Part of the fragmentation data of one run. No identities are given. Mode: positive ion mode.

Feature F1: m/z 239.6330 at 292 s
m/z,intensidad [%]
126.017,100
133.095,33
143.083,27
108.004,18
173.090,16
157.099,14
161.092,12
107.080,11
189.169,11
119.080,10
171.118,9
127.014,8
105.067,7
200.149,7

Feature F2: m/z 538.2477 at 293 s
m/z,intensidad [%]
538.254,100
520.235,21
148.003,7
173.127,6
478.251,5
184.055,4
503.230,4
520.130,4
128.088,4
217.153,4
502.138,4
502.220,4
137.120,4
475.343,4

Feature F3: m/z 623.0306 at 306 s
m/z,intensidad [%]
540.006,100
623.032,92
477.989,42
558.015,35
475.996,27
455.988,21
393.972,21
415.975,13
413.974,13
541.009,10
351.958,10
331.959,8
287.946,7
289.942,6

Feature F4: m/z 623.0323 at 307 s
m/z,intensidad [%]
540.004,100
623.031,88
477.988,44
558.016,28
475.995,26
455.985,21
393.966,21
415.968,20
413.976,15
541.009,12
331.951,12
289.941,9
351.960,8
457.989,7

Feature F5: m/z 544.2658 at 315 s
m/z,intensidad [%]
544.267,100
142.935,6
95.075,5
339.226,5
129.091,4
183.002,4
318.927,4

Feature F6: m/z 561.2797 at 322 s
m/z,intensidad [%]
142.935,100
526.297,25
148.003,24
561.281,16
175.145,10
522.273,10
527.298,9
150.002,8
504.261,8
527.234,8
439.331,8
144.926,7
528.299,7
189.159,6

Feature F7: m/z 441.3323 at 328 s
m/z,intensidad [%]
441.328,100
213.170,6
253.207,5
121.062,4
230.159,4
136.109,4

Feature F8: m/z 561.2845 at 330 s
m/z,intensidad [%]
142.935,100
561.283,13
441.334,12
160.946,5
144.931,4
442.338,4
147.998,2
528.303,2
459.351,2

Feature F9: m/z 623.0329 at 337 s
m/z,intensidad [%]
540.005,100
623.030,82
558.014,40
477.988,36
393.968,30
475.995,26
455.987,22
413.973,16
541.017,11
415.971,11
331.955,11
351.965,8
478.993,8
395.967,7

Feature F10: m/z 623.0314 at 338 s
m/z,intensidad [%]
540.005,100
623.034,99
477.988,39
558.018,31
393.967,26
475.996,24
455.992,19
415.971,19
413.978,19
331.951,15
541.011,11
287.943,9
289.942,9
351.965,8

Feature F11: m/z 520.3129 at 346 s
m/z,intensidad [%]
184.070,100
395.291,31
147.999,26
486.274,23
109.059,16
211.147,16
185.077,16
175.113,15
107.080,15
104.102,15
241.190,14
250.108,13
177.127,13
109.095,12

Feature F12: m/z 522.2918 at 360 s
m/z,intensidad [%]
184.072,100
148.001,24
104.100,19
203.182,8
486.259,8
149.009,7
213.164,7
294.996,5
487.267,5
177.135,5
387.248,5
318.919,5
389.273,5
148.965,5

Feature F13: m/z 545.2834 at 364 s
m/z,intensidad [%]
142.935,100
144.929,11
485.264,10
135.002,7
359.214,6
392.870,5
432.134,5
526.303,5
184.068,5
160.944,5
144.907,5

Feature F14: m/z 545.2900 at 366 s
m/z,intensidad [%]
142.935,100
161.018,5
211.047,4
108.012,4
143.084,4
434.763,4
485.257,4
538.660,4
226.940,4
266.901,4
104.108,4
142.884,4
339.281,4
380.092,4

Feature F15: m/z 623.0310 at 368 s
m/z,intensidad [%]
623.031,100
540.007,77
477.988,41
558.019,34
393.971,22
455.989,21
475.993,20
413.978,19
331.955,17
541.008,14
415.971,14
351.959,12
289.946,11
457.979,10

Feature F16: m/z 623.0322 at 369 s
m/z,intensidad [%]
540.006,100
623.030,89
477.986,37
393.969,32
558.015,28
475.993,27
455.985,22
413.978,14
541.010,14
351.955,12
331.948,11
415.971,10
289.942,9
457.977,9

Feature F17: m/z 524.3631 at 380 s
m/z,intensidad [%]
184.068,100
185.070,12
147.996,11
487.275,7
486.265,5
274.927,4

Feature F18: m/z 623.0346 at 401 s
m/z,intensidad [%]
540.005,100
623.033,83
558.021,38
477.986,36
475.996,22
455.983,20
393.969,20
415.970,17
541.011,16
331.951,13
351.965,12
413.975,12
291.938,8
289.941,8

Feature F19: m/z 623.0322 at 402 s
m/z,intensidad [%]
540.004,100
623.034,92
477.986,48
558.010,38
393.973,31
455.986,30
475.992,29
413.976,17
541.004,16
415.972,16
289.944,13
331.945,12
457.990,11
351.965,10

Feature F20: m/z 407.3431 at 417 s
m/z,intensidad [%]
184.072,100
264.267,68
265.267,16
185.072,14
266.273,5
175.118,4
234.883,4
141.115,4
184.019,4

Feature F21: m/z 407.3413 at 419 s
m/z,intensidad [%]
184.071,100
264.265,33
265.268,13
185.076,7
264.176,6
104.098,5
124.998,5
134.985,4
149.131,4
340.230,4

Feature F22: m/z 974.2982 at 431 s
m/z,intensidad [%]
353.266,100
644.008,51
354.259,20
140.065,8
837.673,6
836.676,6
200.936,5
652.532,5
654.588,5
184.080,5
355.269,5
355.241,5
777.656,4
269.888,4

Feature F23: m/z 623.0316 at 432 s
m/z,intensidad [%]
540.006,100
623.032,72
477.991,38
558.007,28
475.989,24
393.966,22
455.980,21
415.969,12
331.947,11
413.975,11
351.959,10
457.990,8
289.939,8
541.005,7

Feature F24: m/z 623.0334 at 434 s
m/z,intensidad [%]
540.004,100
623.035,92
477.980,43
475.996,33
558.016,33
393.970,23
455.984,22
415.975,21
331.957,15
413.979,15
351.960,15
541.010,14
478.966,10
329.960,9

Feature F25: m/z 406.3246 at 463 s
m/z,intensidad [%]
184.071,100
264.269,53
360.324,10
185.073,10
265.267,8
124.999,7
406.330,5
130.116,4
134.990,4
241.101,4
361.309,4

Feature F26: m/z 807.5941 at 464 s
m/z,intensidad [%]
184.069,100
146.979,61
381.301,51
751.519,23
627.524,22
605.542,16
750.582,15
382.306,13
627.484,13
626.596,11
626.572,10
628.498,9
628.537,8
403.280,7

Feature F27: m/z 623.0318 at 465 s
m/z,intensidad [%]
540.002,100
623.033,88
477.988,38
558.016,33
393.971,24
455.989,16
331.951,13
475.997,13
413.979,12
415.967,11
541.019,10
289.938,10
351.956,9
457.974,7

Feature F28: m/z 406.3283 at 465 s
m/z,intensidad [%]
184.071,100
264.267,32
265.272,12
185.076,5
125.001,4
264.205,3
186.074,3
98.981,3

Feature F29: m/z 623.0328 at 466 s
m/z,intensidad [%]
623.034,100
540.006,90
477.985,36
475.990,26
558.011,25
455.987,21
331.949,19
393.971,18
415.975,15
413.973,11
395.971,7
373.971,7
477.919,7
541.001,7

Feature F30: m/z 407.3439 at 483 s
m/z,intensidad [%]
184.068,100
264.266,53
134.998,12
265.264,8
185.069,4
360.323,3
95.080,2
110.097,2
405.183,2

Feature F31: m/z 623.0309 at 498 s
m/z,intensidad [%]
540.006,100
623.029,62
477.986,31
558.027,29
413.974,20
393.962,20
415.970,20
475.987,16
331.953,12
541.003,12
455.996,11
539.909,9
226.947,9
291.943,8

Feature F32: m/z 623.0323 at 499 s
m/z,intensidad [%]
623.032,100
540.000,79
477.991,41
558.021,35
475.989,23
393.968,18
415.968,17
455.986,14
541.018,14
457.988,14
413.976,14
331.952,13
226.951,11
539.914,11

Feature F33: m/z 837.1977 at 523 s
m/z,intensidad [%]
837.197,100
652.595,47
776.583,32
226.948,28
653.603,25
835.666,22
146.976,21
777.591,20
184.068,12
654.609,11
239.090,7
778.600,6
355.067,6
356.069,6

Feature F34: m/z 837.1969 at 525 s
m/z,intensidad [%]
837.197,100
652.600,40
776.586,26
226.947,19
777.595,18
653.595,18
835.663,17
146.976,17
299.058,11
355.071,10
200.953,9
362.917,8
239.093,8
654.610,7

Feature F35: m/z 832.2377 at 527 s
m/z,intensidad [%]
355.068,100
299.060,81
239.094,62
167.053,42
652.604,42
776.599,31
226.949,30
225.042,30
356.063,29
359.025,27
240.089,25
200.946,23
300.061,23
415.038,22

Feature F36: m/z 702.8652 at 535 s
m/z,intensidad [%]
226.950,100
158.958,33
200.953,26
184.066,23
176.059,12
362.939,8
242.938,8
270.955,7
368.897,7
294.857,7
216.913,7
292.862,6
294.941,6
364.872,6

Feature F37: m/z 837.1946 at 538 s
m/z,intensidad [%]
837.197,100
652.600,8
226.948,8
355.068,8
776.591,8
299.060,8
356.065,7
239.090,7
357.063,7
167.051,4
653.608,4
777.601,4
300.059,4
301.056,4

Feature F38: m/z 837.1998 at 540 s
m/z,intensidad [%]
837.196,100
226.950,11
652.593,10
299.058,10
355.068,9
239.093,8
357.064,7
167.053,6
776.586,6
356.067,5
301.062,5
225.045,4
240.095,4
241.093,3

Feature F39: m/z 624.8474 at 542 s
m/z,intensidad [%]
622.031,100
226.948,19
623.034,16
216.919,15
540.004,13
200.950,8
477.989,7
415.972,7
158.958,7
393.971,6
477.965,6
539.944,6
558.028,5
184.879,4

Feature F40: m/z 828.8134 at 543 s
m/z,intensidad [%]
299.061,100
355.070,80
239.092,80
226.950,62
167.053,52
225.042,39
359.023,38
285.007,26
216.916,20
415.017,18
356.069,18
429.068,17
429.097,16
373.073,16

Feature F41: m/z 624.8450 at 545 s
m/z,intensidad [%]
622.029,100
540.007,19
226.952,16
623.033,13
216.921,12
393.964,8
622.988,8
200.950,6
477.990,5
218.919,5
475.995,5
415.968,5
351.960,4
158.963,4

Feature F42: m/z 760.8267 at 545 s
m/z,intensidad [%]
184.070,100
226.949,54
216.919,20
200.949,14
185.072,12
184.023,12
352.894,10
158.947,8
158.962,7
294.946,6
227.950,5
420.883,5
354.902,4
362.921,4

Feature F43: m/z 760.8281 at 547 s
m/z,intensidad [%]
184.070,100
226.950,73
216.924,23
218.918,17
158.964,13
294.935,10
420.880,9
185.078,7
200.952,7
352.923,6
226.892,6
352.881,6
352.795,5
184.026,5

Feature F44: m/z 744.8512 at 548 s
m/z,intensidad [%]
200.949,100
336.925,26
216.923,21
226.950,12
135.001,12
158.954,12
184.068,7
270.968,6
174.950,6
226.920,6
472.886,6
404.917,5
472.920,5
328.895,5

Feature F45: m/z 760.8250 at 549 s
m/z,intensidad [%]
184.070,100
226.948,51
216.919,42
158.959,23
200.950,23
294.938,11
185.078,10
352.904,10
284.905,8
218.916,7
430.921,5
227.949,4
420.890,4
184.028,4

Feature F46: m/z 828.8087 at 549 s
m/z,intensidad [%]
299.059,100
226.949,88
239.092,87
355.062,78
216.915,40
359.025,35
352.898,25
158.959,25
285.007,25
356.073,25
167.054,21
373.070,20
415.042,19
225.041,18

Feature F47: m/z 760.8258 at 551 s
m/z,intensidad [%]
184.071,100
226.950,91
216.917,34
158.958,19
200.947,17
218.918,15
185.075,10
352.898,7
294.939,7
362.930,6
226.895,6
430.896,6
200.910,5
692.452,5

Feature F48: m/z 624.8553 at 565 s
m/z,intensidad [%]
622.027,100
226.947,38
158.964,25
623.036,22
560.501,20
540.009,19
216.919,18
218.920,11
200.949,9
455.985,9
477.993,8
541.003,6
216.874,6
269.940,5

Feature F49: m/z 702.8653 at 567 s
m/z,intensidad [%]
226.951,100
158.964,19
362.928,12
200.955,11
227.954,6
294.941,6
569.382,6
200.926,5
430.864,4
298.020,4
362.848,3
301.996,3
270.975,3
218.922,3

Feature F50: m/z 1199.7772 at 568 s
m/z,intensidad [%]
1199.778,100
1197.761,11
226.950,8
226.926,3
726.794,3
498.870,3
624.859,2
462.865,2
650.820,2
1197.649,2
362.924,2
362.839,2
654.813,2
505.847,2

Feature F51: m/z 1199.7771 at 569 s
m/z,intensidad [%]
1199.777,100
1197.760,8
420.898,1
656.756,1
733.427,1
1197.643,1
515.896,1
448.949,1

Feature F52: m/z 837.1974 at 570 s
m/z,intensidad [%]
837.196,100
226.951,65
299.059,27
362.923,18
301.062,17
430.904,16
357.061,13
299.037,13
356.075,13
300.060,11
241.098,11
225.035,11
416.036,10
167.049,10

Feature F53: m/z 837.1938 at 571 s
m/z,intensidad [%]
226.948,100
837.192,69
430.915,20
362.925,18
239.087,14
294.941,14
167.052,13
200.945,11
653.607,11
362.872,9
299.069,9
158.959,9
359.027,9
357.068,8

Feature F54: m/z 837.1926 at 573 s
m/z,intensidad [%]
226.949,100
837.196,63
362.922,29
430.913,23
294.941,19
158.966,16
355.070,12
167.051,10
776.590,10
653.608,9
652.604,9
200.952,9
431.093,8
239.093,8

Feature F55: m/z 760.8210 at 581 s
m/z,intensidad [%]
226.950,100
216.923,61
184.073,25
158.958,22
352.895,21
200.952,15
218.919,14
362.925,8
422.882,8
336.931,7
294.928,7
354.910,7
422.953,6
420.859,5

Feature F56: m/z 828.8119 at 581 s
m/z,intensidad [%]
226.948,100
216.922,52
352.899,21
158.963,21
362.927,18
200.949,11
354.893,10
488.861,9
218.922,9
420.879,9
299.057,9
430.914,8
227.963,7
336.927,6

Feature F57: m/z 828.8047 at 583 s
m/z,intensidad [%]
226.951,100
216.920,63
352.892,27
158.963,17
336.938,14
239.097,12
200.949,11
218.919,10
362.930,8
284.904,6
354.887,6
430.910,6
420.885,6
226.903,6

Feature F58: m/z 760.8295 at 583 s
m/z,intensidad [%]
226.949,100
216.923,32
218.918,19
184.069,18
158.962,15
420.881,12
352.895,12
200.946,9
362.924,7
336.927,7
294.940,6
270.978,6
354.859,5
354.907,5

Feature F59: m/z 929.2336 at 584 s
m/z,intensidad [%]
929.223,100
226.951,44
200.950,15
216.919,14
158.958,14
336.916,12
352.895,11
430.918,11
354.899,11
227.955,10
420.879,9
362.928,9
270.965,9
927.206,8

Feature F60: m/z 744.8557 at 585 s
m/z,intensidad [%]
200.952,100
226.948,33
336.930,30
270.974,22
216.918,17
158.962,8
218.923,7
406.953,6
200.894,6
404.915,6
394.878,5
136.006,5
201.957,5
134.997,5

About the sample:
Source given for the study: animalia
Instrument: maXis
Preparation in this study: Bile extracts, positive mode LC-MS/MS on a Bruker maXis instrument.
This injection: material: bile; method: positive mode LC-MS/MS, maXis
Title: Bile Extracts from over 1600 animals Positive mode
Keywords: Bile Acids, Animals, Bile Salts
MassIVE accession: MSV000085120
